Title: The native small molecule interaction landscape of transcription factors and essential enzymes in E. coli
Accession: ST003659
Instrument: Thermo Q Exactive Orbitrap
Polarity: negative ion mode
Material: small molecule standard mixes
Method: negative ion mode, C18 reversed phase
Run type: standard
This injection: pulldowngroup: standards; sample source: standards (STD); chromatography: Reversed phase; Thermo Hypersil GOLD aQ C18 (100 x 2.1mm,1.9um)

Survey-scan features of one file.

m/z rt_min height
408.873 3.94 2.7e4
359.207 3.94 2.7e4
417.249 3.94 2.6e4
443.228 3.94 2.6e4
339.919 3.94 2.4e4
415.197 3.94 2.3e4
316.877 3.94 1.9e4
352.898 3.94 1.8e4
516.826 3.94 1.7e4
357.155 3.94 1.6e4
485.239 3.94 1.5e4
321.210 3.94 1.5e4
369.126 3.96 4.6e4
344.867 3.96 3.0e4
162.034 3.96 2.8e4
340.916 3.96 2.7e4
509.114 3.96 2.2e4
422.870 3.96 2.2e4
551.307 3.96 2.1e4
248.924 3.96 2.0e4
324.863 3.96 1.9e4
479.250 3.96 1.8e4
533.260 3.96 1.5e4
195.102 3.96 1.4e4
287.038 3.96 1.4e4
529.264 3.96 1.3e4
325.201 3.98 5.9e4
506.836 3.98 3.7e4
250.919 3.98 3.0e4
266.890 3.98 2.8e4
231.160 3.98 2.6e4
223.133 3.98 2.6e4
260.941 3.98 2.2e4
371.124 3.98 1.9e4
179.014 3.98 1.8e4
366.849 3.98 1.8e4
392.896 3.98 1.8e4
531.280 3.98 1.8e4
431.098 3.98 1.6e4
412.854 3.98 1.6e4
367.176 3.98 1.5e4
167.070 3.98 1.3e4
326.901 4.00 4.7e4
444.865 4.00 3.1e4
296.882 4.00 2.3e4
163.075 4.01 6.1e4
308.907 4.01 2.5e4
490.857 4.01 2.2e4
158.940 4.01 1.9e4
153.091 4.01 1.8e4
360.901 4.01 1.8e4
238.900 4.01 1.7e4
249.186 4.03 3.1e4
368.912 4.03 3.0e4
292.913 4.03 2.2e4
214.948 4.03 2.2e4
232.914 4.03 2.0e4
502.860 4.03 2.0e4
324.939 4.03 1.8e4
346.902 4.03 1.8e4
452.864 4.03 1.5e4
203.945 4.05 5.5e4
301.165 4.05 3.5e4
339.181 4.05 3.1e4
471.259 4.05 2.9e4
421.226 4.05 2.8e4
441.249 4.05 2.7e4
447.260 4.05 2.5e4
328.889 4.05 2.4e4
390.893 4.05 2.1e4
463.255 4.05 2.1e4
159.978 4.05 2.1e4
237.149 4.05 2.0e4
419.265 4.05 1.8e4
403.270 4.05 1.8e4
287.114 4.05 1.7e4
315.130 4.07 6.4e4
155.143 4.07 5.8e4
487.256 4.07 5.5e4
415.059 4.07 5.0e4
353.089 4.07 4.7e4
275.071 4.07 4.6e4
323.075 4.07 4.6e4
245.156 4.07 3.8e4
220.026 4.07 3.8e4
413.218 4.07 3.2e4
199.850 4.07 2.6e4
251.127 4.07 2.2e4
487.291 4.07 2.2e4
167.143 4.07 2.1e4
563.307 4.07 2.1e4
503.250 4.07 2.0e4
162.967 4.07 1.9e4
535.312 4.07 1.9e4
294.182 4.08 5.5e4
194.905 4.08 5.0e4
183.138 4.08 4.9e4
399.238 4.08 3.9e4
238.912 4.08 3.2e4
260.902 4.08 2.8e4
